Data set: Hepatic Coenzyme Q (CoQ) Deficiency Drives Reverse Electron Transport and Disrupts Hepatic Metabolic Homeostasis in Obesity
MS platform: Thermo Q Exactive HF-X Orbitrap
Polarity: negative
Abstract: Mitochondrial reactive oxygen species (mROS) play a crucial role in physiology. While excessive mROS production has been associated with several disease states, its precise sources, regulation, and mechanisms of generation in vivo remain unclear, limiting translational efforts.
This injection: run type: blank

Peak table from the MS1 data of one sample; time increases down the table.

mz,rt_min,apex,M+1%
221.082,7.19,9.9e3,-
221.031,7.19,9.4e3,-
506.833,7.19,7.5e3,-
313.897,7.22,1.1e4,-
173.082,7.24,2.2e4,-
272.922,7.24,1.0e4,-
323.971,7.24,9.5e3,-
582.819,7.24,7.5e3,-
592.937,7.24,6.5e3,-
168.031,7.24,5.8e3,-
99.026,7.24,5.5e3,-
251.839,7.27,1.9e4,-
397.860,7.27,1.3e4,-
248.847,7.27,1.1e4,-
450.842,7.27,9.1e3,-
157.006,7.27,7.7e3,-
336.934,7.27,7.5e3,-
103.004,7.29,3.3e4,-
198.897,7.29,2.6e4,-
277.875,7.29,1.8e4,-
94.964,7.29,7.3e3,-
354.852,7.32,3.0e4,27
98.918,7.32,7.6e3,-
141.047,7.34,3.3e4,-
159.103,7.34,5.0e3,-
354.925,7.36,9.5e3,-
82.041,7.36,8.7e3,-
96.970,7.36,6.8e3,-
430.834,7.36,6.7e3,-
516.847,7.36,6.5e3,-
528.879,7.36,6.4e3,-
200.893,7.39,3.2e4,-
303.904,7.39,9.4e3,-
434.843,7.41,6.5e3,-
240.916,7.44,1.3e4,-
116.935,7.44,1.1e4,-
288.887,7.44,7.7e3,-
134.047,7.44,6.6e3,-
145.062,7.46,9.5e3,-
159.010,7.46,8.2e3,-
182.922,7.50,1.3e4,-
262.910,7.50,1.2e4,-
100.926,7.50,6.7e3,-
440.860,7.53,9.7e3,-
81.046,7.53,7.9e3,-
240.871,7.53,7.7e3,-
258.987,7.53,7.6e3,-
164.978,7.56,1.1e4,-
194.940,7.56,6.3e3,-
214.135,7.58,6.3e3,-
205.974,7.60,1.3e4,-
238.946,7.60,1.2e4,-
202.027,7.60,9.7e3,-
123.020,7.60,8.9e3,-
350.870,7.60,7.3e3,-
183.005,7.60,7.1e3,-
149.109,7.63,5.4e4,-
198.954,7.63,4.7e4,-
182.989,7.63,3.3e4,-
135.093,7.63,2.1e4,-
417.322,7.63,1.7e4,-
247.985,7.63,1.5e4,-
244.906,7.63,1.5e4,-
198.966,7.63,1.3e4,-
187.061,7.63,1.2e4,-
173.046,7.63,1.1e4,-
463.012,7.63,1.1e4,-
264.161,7.63,1.1e4,-
392.881,7.63,1.0e4,-
140.991,7.63,9.5e3,-
240.876,7.63,8.1e3,-
94.998,7.63,7.9e3,-
287.977,7.63,7.8e3,-
301.072,7.63,7.6e3,-
522.864,7.63,7.5e3,-
534.803,7.67,9.2e3,-
214.833,7.69,2.0e4,-
315.927,7.69,1.1e4,-
180.949,7.69,9.8e3,-
556.944,7.69,6.2e3,-
146.909,7.72,4.3e4,-
140.987,7.72,3.7e4,-
181.917,7.72,2.8e4,-
328.879,7.72,1.9e4,-
148.907,7.72,1.8e4,-
498.902,7.72,1.5e4,-
182.922,7.72,1.4e4,-
540.913,7.72,1.1e4,-
271.946,7.72,9.9e3,-
310.878,7.72,9.6e3,-
212.075,7.72,8.7e3,-
278.001,7.72,8.6e3,-
206.950,7.74,3.3e4,-
212.835,7.74,2.4e4,-
122.022,7.74,2.1e4,-
80.012,7.74,1.4e4,-
312.914,7.74,1.3e4,-
367.882,7.74,1.3e4,-
241.217,7.74,1.0e4,-
202.946,7.74,9.6e3,-
257.016,7.74,9.0e3,-
440.860,7.74,9.0e3,-
612.797,7.74,8.8e3,-
233.979,7.74,7.1e3,-
486.868,7.74,7.0e3,-
222.937,7.74,7.0e3,-
241.120,7.74,5.7e3,-
606.779,7.77,9.7e3,-
313.897,7.77,9.1e3,-
532.983,7.77,8.2e3,-
150.948,7.77,6.5e3,-
180.926,7.79,8.1e3,-
236.759,7.79,6.3e3,-
141.110,7.81,7.6e3,-
216.831,7.81,6.8e3,-
258.987,7.83,8.8e3,-
189.140,7.83,6.4e3,-
197.902,7.86,1.2e4,-
138.971,7.86,7.2e3,-
222.915,7.89,1.7e4,-
144.067,7.89,8.0e3,-
450.842,7.89,7.6e3,-
338.774,7.89,6.6e3,-
206.943,7.91,8.4e3,-
94.964,7.91,7.6e3,-
159.010,7.93,6.5e3,-
257.016,7.95,9.3e3,-
392.881,7.95,9.2e3,-
98.954,7.95,7.2e3,-
145.971,7.95,7.0e3,-
173.046,7.95,5.6e3,-
397.859,8.00,1.0e4,-
185.118,8.00,9.8e3,-
534.802,8.00,9.5e3,-
157.006,8.00,9.3e3,-
244.807,8.00,6.2e3,-
130.088,8.00,6.1e3,-
166.016,8.00,5.9e3,-
105.961,8.00,5.3e3,-
311.169,8.00,5.2e3,-
134.973,8.02,2.4e4,-
78.967,8.02,1.1e4,-
171.958,8.02,9.3e3,-
132.038,8.02,9.2e3,-
338.930,8.02,9.2e3,-
253.217,8.02,9.0e3,-
510.842,8.02,8.6e3,-
405.875,8.02,8.4e3,-
410.882,8.05,2.3e4,-
270.889,8.05,8.7e3,-
180.935,8.05,7.0e3,-
540.807,8.05,6.6e3,-
248.847,8.07,6.5e3,-
164.978,8.12,9.6e3,-
216.946,8.12,7.9e3,-
140.991,8.12,5.4e3,-
313.897,8.14,7.2e3,-
141.110,8.14,6.6e3,-
246.848,8.14,6.2e3,-
212.926,8.14,5.6e3,-
141.048,8.16,2.8e4,-
394.851,8.16,1.8e4,-
470.838,8.16,1.2e4,-
258.987,8.16,7.8e3,-
134.047,8.16,7.4e3,-
126.905,8.18,2.8e4,-
486.869,8.18,6.8e3,-
194.956,8.18,6.4e3,-
150.948,8.18,6.3e3,-
86.000,8.18,5.6e3,-
435.853,8.18,5.5e3,-
140.925,8.21,2.2e4,-
71.014,8.21,8.4e3,-
522.863,8.21,8.1e3,-
216.828,8.21,6.4e3,-
329.988,8.21,5.5e3,-
516.847,8.25,9.4e3,-
380.848,8.25,8.4e3,-
447.833,8.25,7.2e3,-
234.959,8.25,7.2e3,-
173.046,8.25,6.6e3,-
135.030,8.25,6.3e3,-
580.905,8.25,6.1e3,-
240.916,8.25,5.7e3,-
321.880,8.28,7.8e3,-
91.030,8.28,5.3e3,-
397.860,8.30,6.8e3,-
105.961,8.30,5.3e3,-
227.005,8.34,7.9e3,-
103.004,8.37,5.1e4,-
140.986,8.37,3.9e4,-
123.020,8.37,6.0e3,-
203.023,8.39,2.0e4,-
192.955,8.39,8.5e3,-
313.897,8.39,7.4e3,-
246.849,8.39,5.4e3,-
130.087,8.41,1.0e4,-
176.997,8.41,9.8e3,-
216.830,8.41,8.6e3,-
140.987,8.43,3.0e4,-
